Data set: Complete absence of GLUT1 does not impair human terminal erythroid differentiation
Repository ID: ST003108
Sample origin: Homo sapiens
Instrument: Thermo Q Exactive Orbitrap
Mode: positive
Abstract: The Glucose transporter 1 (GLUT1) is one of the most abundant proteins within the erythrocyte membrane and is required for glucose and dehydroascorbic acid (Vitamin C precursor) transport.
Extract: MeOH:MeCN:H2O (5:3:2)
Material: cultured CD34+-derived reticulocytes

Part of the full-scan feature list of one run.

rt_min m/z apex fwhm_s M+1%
2.76 255.058 1.0e4 39 -
2.76 242.847 9.9e3 26 -
2.76 208.891 9.0e3 22 -
2.76 752.555 8.5e3 16 -
2.76 781.591 8.3e3 13 -
2.76 814.556 8.2e3 6 -
2.76 252.876 8.2e3 25 -
2.76 137.964 8.0e3 32 -
2.76 813.544 7.6e3 8 -
2.76 790.563 7.3e3 10 -
2.76 844.617 6.7e3 10 -
2.76 231.143 6.3e3 18 -
2.77 256.263 1.7e5 2 18
2.77 223.988 1.2e5 39 -
2.77 464.313 6.3e4 5 28
2.77 368.425 3.7e4 12 34
2.77 393.347 1.6e4 5 -
2.77 433.340 1.3e4 4 -
2.77 745.591 1.1e4 35 -
2.77 809.649 1.0e4 40 -
2.77 807.633 1.0e4 32 -
2.77 790.620 7.8e3 18 -
2.77 186.981 7.4e3 30 -
2.78 538.519 5.1e4 7 37
2.78 110.522 2.7e4 8 -
2.78 486.295 2.0e4 5 -
2.78 407.352 1.6e4 3 -
2.78 249.915 1.6e4 29 -
2.78 508.188 9.5e3 15 -
2.78 162.907 4.6e4 33 -
2.78 461.323 2.5e4 3 -
2.78 96.922 2.0e4 43 -
2.78 439.341 1.6e4 2 -
2.78 456.368 1.5e4 3 -
2.78 295.226 8.4e3 2 -
2.79 690.506 1.2e4 23 -
2.79 138.906 1.1e4 28 -
2.79 548.334 7.9e3 4 -
2.79 795.571 7.3e3 4 -
2.79 184.144 7.3e3 13 -
2.80 282.279 1.6e5 2 19
2.80 730.573 1.5e4 38 -
2.81 584.472 3.6e4 4 40
2.81 97.077 3.0e4 3 -
2.81 124.051 2.3e4 6 -
2.81 270.279 2.0e4 2 -
2.81 135.079 1.3e4 20 -
2.81 96.069 1.3e4 20 -
2.82 138.995 2.1e4 39 -
2.82 185.061 9.2e3 36 -
2.82 213.983 8.4e3 28 -
2.83 496.420 1.1e5 5 33
2.83 540.446 6.7e4 5 31
2.83 190.902 2.1e4 29 -
2.83 783.067 9.4e3 20 -
2.83 301.140 8.8e3 23 -
2.83 200.201 8.6e3 78 -
2.83 775.638 8.4e3 8 -
2.83 140.951 7.6e3 31 -
2.83 703.212 7.3e3 8 -
2.83 421.222 7.0e3 6 -
2.84 452.394 1.3e5 5 27
2.84 457.349 7.0e4 5 26
2.84 413.323 6.8e4 5 22
2.84 391.341 3.7e4 5 -
2.84 195.123 2.5e4 5 -
2.84 501.375 2.4e4 5 33
2.84 524.503 1.4e4 7 -
2.84 545.402 1.0e4 6 -
2.84 239.148 8.2e3 8 -
2.84 564.365 7.5e3 2 -
2.85 408.368 1.4e5 5 27
2.85 126.103 5.9e4 6 -
2.85 546.485 1.7e4 9 47
2.85 436.399 1.6e4 4 -
2.85 672.524 1.3e4 4 -
2.85 100.040 1.2e4 11 -
2.86 369.297 7.9e4 5 26
2.86 364.341 7.7e4 5 22
2.86 151.096 6.0e4 4 -
2.86 347.315 3.1e4 5 -
2.86 354.336 2.4e4 2 -
2.86 376.318 2.2e4 3 -
2.86 392.373 2.2e4 5 -
2.86 77.999 8.9e3 21 -
2.87 325.271 4.2e4 5 26
2.87 107.071 2.0e4 5 -
2.87 628.499 1.9e4 3 -
2.87 121.064 1.1e4 11 -
2.87 140.903 7.0e3 7 -
2.87 128.107 6.9e3 18 -
2.88 708.510 1.6e4 11 63
2.88 878.577 1.3e4 2 -
2.88 429.318 1.2e4 12 -
2.88 348.347 1.1e4 4 -
2.88 636.458 9.6e3 15 -
2.88 68.994 9.5e3 27 -
2.88 480.425 8.1e3 4 -
2.88 399.325 6.4e3 5 -
2.89 98.512 1.4e5 38 -
2.89 141.958 3.7e4 32 -
2.89 110.522 3.5e4 5 -
2.89 122.964 1.5e4 32 -
2.89 663.453 1.4e4 11 63
2.89 685.434 1.3e4 13 -
2.89 834.651 8.8e3 19 -
2.89 619.309 7.6e3 6 -
2.89 575.283 7.5e3 7 -
2.89 87.005 7.4e3 14 -
2.89 115.574 6.9e3 4 -
2.89 241.203 6.5e3 5 -
2.89 429.372 6.4e3 4 -
2.90 113.964 5.6e4 40 -
2.90 205.017 3.4e4 30 -
2.90 542.321 2.9e4 7 29
2.90 367.335 2.7e4 3 24
2.90 200.995 2.4e4 31 -
2.90 174.953 1.4e4 27 -
2.90 107.967 1.3e4 27 -
2.90 97.515 1.2e4 35 -
2.90 792.548 1.1e4 29 62
2.90 407.755 1.1e4 23 -
2.90 512.415 9.2e3 34 -
2.90 473.344 8.5e3 9 -
2.90 355.331 1.9e5 3 21
2.90 377.313 1.7e5 3 24
2.90 154.990 6.7e4 50 -
2.90 520.339 6.6e4 7 27
2.90 163.990 5.9e4 37 -
2.90 400.389 3.1e4 3 -
2.90 393.347 2.1e4 2 -
2.90 159.969 1.7e4 37 -
2.90 680.479 1.1e4 12 -
2.90 99.014 1.0e4 25 -
2.90 84.045 8.2e3 11 -
2.90 190.967 7.7e3 24 -
2.90 130.533 7.3e3 18 -
2.90 148.097 6.9e3 5 -
2.91 117.102 9.1e3 29 -
2.92 523.287 2.6e4 2 -
2.92 211.169 9.7e3 3 -
2.92 170.154 6.7e3 23 -
2.93 228.196 1.0e5 2 -
2.93 408.308 8.5e4 2 22
2.93 182.985 6.5e4 44 -
2.93 226.180 6.1e4 2 -
2.93 244.190 5.8e4 3 -
2.93 431.384 4.8e4 3 -
2.93 209.153 2.9e4 3 -
2.93 250.177 2.1e4 3 -
2.93 221.175 2.0e4 2 -
2.93 198.185 1.8e4 2 -
2.93 193.158 1.3e4 3 -
2.93 208.169 1.3e4 2 -
2.94 762.503 1.3e5 17 -
2.94 784.485 3.8e4 14 47
2.94 357.146 2.7e4 15 -
2.94 512.467 8.3e3 7 -
2.95 131.930 1.4e4 26 -
2.95 714.480 1.2e4 2 145
2.95 128.951 9.9e3 35 -
2.95 214.113 8.8e3 23 -
2.95 686.436 7.4e3 3 -
2.95 778.476 7.0e3 5 -
2.96 85.077 1.8e5 3 5
2.96 70.066 2.2e4 18 -
2.96 114.092 1.5e4 96 -
2.96 76.040 1.3e4 11 -
2.96 111.522 1.1e4 14 -
2.96 125.107 1.0e4 33 -
2.96 101.108 9.7e3 7 -
2.96 701.792 9.2e3 2 -
2.96 84.056 8.8e3 2 -
2.96 114.103 7.1e3 3 -
2.97 685.130 1.8e4 3 130
2.97 699.806 1.7e4 3 114
2.97 107.061 1.1e4 5 -
2.97 267.156 7.5e3 12 -
2.97 792.584 7.1e3 3 -
2.97 213.146 6.9e3 17 -
2.97 81.045 2.5e5 3 -
2.97 99.056 1.4e5 7 -
2.97 763.506 5.6e4 18 -
2.97 163.098 5.4e4 7 -
2.97 98.072 5.1e4 4 -
2.97 109.023 2.7e4 31 -
2.97 110.522 2.6e4 10 -
2.97 670.455 2.3e4 2 100
2.97 96.056 2.0e4 6 -
2.97 303.289 2.0e4 2 -
2.97 686.782 1.3e4 2 -
2.97 142.111 1.1e4 55 -
2.97 844.617 1.0e4 4 -
2.97 658.438 9.0e3 2 -
2.97 141.085 8.7e3 7 -
2.97 111.056 8.1e3 24 -
2.98 391.329 5.7e4 2 27
2.98 655.780 1.9e4 2 98
2.98 326.284 1.6e4 5 -
2.99 657.430 1.1e4 2 112
